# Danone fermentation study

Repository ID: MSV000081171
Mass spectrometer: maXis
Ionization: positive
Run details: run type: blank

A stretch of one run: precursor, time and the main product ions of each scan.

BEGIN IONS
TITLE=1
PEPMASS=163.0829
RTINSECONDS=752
77.0380 9
105.0332 100
139.9867 14
END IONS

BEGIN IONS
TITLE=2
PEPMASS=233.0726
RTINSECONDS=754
105.0327 82
163.0781 18
164.9949 18
179.0028 60
193.9325 25
194.9758 15
197.0165 68
209.0624 100
210.9400 25
211.9407 53
215.0261 64
218.0586 19
220.7836 24
END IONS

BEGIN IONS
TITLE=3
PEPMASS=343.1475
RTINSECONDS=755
105.0321 31
163.0764 100
164.0805 12
307.0419 3
END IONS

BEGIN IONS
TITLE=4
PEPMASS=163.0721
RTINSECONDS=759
105.0317 100
107.9493 19
116.9772 22
117.9755 11
136.9979 30
141.9611 15
END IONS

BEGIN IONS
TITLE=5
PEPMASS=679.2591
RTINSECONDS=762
83.0214 6
125.0595 3
141.0551 3
180.0690 3
243.0923 3
337.1059 55
338.1005 9
365.1370 100
366.1387 30
367.1428 4
413.4522 4
436.0726 3
455.7301 3
514.4767 4
534.9144 3
556.3864 3
601.6797 4
602.7438 3
605.2660 4
618.9088 3
628.3026 4
653.6393 3
END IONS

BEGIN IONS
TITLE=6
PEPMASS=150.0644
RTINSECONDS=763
92.0565 7
105.0126 5
105.0330 100
106.0376 30
108.9143 5
146.8942 7
150.0625 63
END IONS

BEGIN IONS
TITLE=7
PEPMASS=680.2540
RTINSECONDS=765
106.0365 4
163.0739 3
337.1056 68
337.8141 4
338.1049 17
365.1363 100
366.1371 16
367.1400 7
370.2566 4
455.8201 3
465.4516 3
600.8803 4
614.7253 3
END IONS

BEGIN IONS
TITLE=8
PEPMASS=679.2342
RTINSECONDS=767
105.0318 3
149.0572 5
194.0250 5
267.0568 3
276.8646 3
286.0791 3
337.1068 43
338.1141 11
364.9874 3
365.1367 100
366.0603 3
366.1412 19
367.1400 3
381.7594 3
386.1524 4
517.0340 4
572.8995 3
580.7403 3
656.7565 3
667.8917 3
END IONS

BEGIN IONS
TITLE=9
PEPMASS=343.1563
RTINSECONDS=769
105.0324 33
106.0337 6
149.0559 3
163.0755 100
164.0807 15
165.0780 4
238.9982 4
END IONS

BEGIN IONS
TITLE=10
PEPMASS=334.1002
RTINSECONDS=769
105.0305 6
149.0598 100
150.0641 13
334.1031 3
END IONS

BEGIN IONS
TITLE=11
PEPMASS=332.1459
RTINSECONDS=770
105.0334 12
149.0604 100
150.0644 19
END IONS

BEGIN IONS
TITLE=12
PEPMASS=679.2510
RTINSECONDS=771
150.0616 3
160.9911 4
215.0177 3
297.0523 3
323.8321 5
337.1032 27
338.1158 11
365.1381 100
366.1380 17
480.0038 5
505.9782 4
536.4080 3
571.0051 3
639.8741 3
END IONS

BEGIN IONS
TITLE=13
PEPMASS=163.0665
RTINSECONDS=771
79.0505 13
87.9741 11
105.0342 100
106.0329 8
114.0372 9
133.9600 11
136.0812 10
139.9763 5
160.0505 11
END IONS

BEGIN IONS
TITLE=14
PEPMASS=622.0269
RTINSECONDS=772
184.1016 4
187.8968 7
197.0122 5
204.9789 4
207.9795 5
243.9470 4
251.0205 5
269.9406 5
287.9382 5
289.9514 6
318.9729 5
337.1034 8
338.1000 6
342.1626 6
348.9866 7
391.9762 5
393.9725 5
415.0416 4
452.8137 4
461.4912 5
476.0098 6
477.9806 5
478.0107 4
479.7841 5
495.8830 6
504.7150 4
506.6727 6
518.8516 5
524.8438 5
525.4700 8
540.0038 13
556.7081 4
568.7766 7
587.5886 5
603.0173 5
622.0309 100
END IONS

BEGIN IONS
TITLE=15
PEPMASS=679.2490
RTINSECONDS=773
259.2830 3
337.1037 35
338.1024 11
339.1130 4
365.1373 100
366.1393 14
367.1393 7
390.9734 3
649.8302 3
658.9862 3
END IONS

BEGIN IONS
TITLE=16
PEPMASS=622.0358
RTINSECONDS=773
105.0377 7
149.0575 11
166.9581 5
183.0409 5
185.9480 8
246.9224 5
267.9424 3
269.9369 8
285.9510 5
287.9485 5
294.0280 5
303.0730 5
318.8362 5
328.9547 4
337.0732 5
338.1085 4
363.9077 5
408.2944 6
413.9727 7
447.7171 4
473.7487 5
475.9166 5
486.4905 4
490.5398 6
498.2875 4
528.8049 8
530.0042 7
538.2465 10
540.0062 19
542.5945 4
558.0082 14
559.9213 4
562.9041 5
569.6431 3
573.0791 4
622.0280 100
END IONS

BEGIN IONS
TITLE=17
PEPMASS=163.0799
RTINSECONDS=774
83.9768 6
105.0331 31
106.0381 18
163.0762 100
END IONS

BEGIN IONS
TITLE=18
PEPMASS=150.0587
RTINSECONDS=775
77.0363 5
105.0334 100
108.9107 5
110.0109 9
112.1419 8
118.9239 6
126.9745 8
128.9907 10
131.9325 10
132.0017 6
144.9814 5
END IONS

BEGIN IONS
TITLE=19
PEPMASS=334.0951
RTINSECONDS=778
105.0341 13
149.0597 100
150.0626 12
151.0685 5
END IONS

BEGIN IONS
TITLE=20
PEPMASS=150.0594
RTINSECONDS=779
77.0393 6
95.0504 5
99.0016 9
105.0335 83
106.0356 15
107.0467 6
116.9723 5
132.0028 7
150.0626 100
END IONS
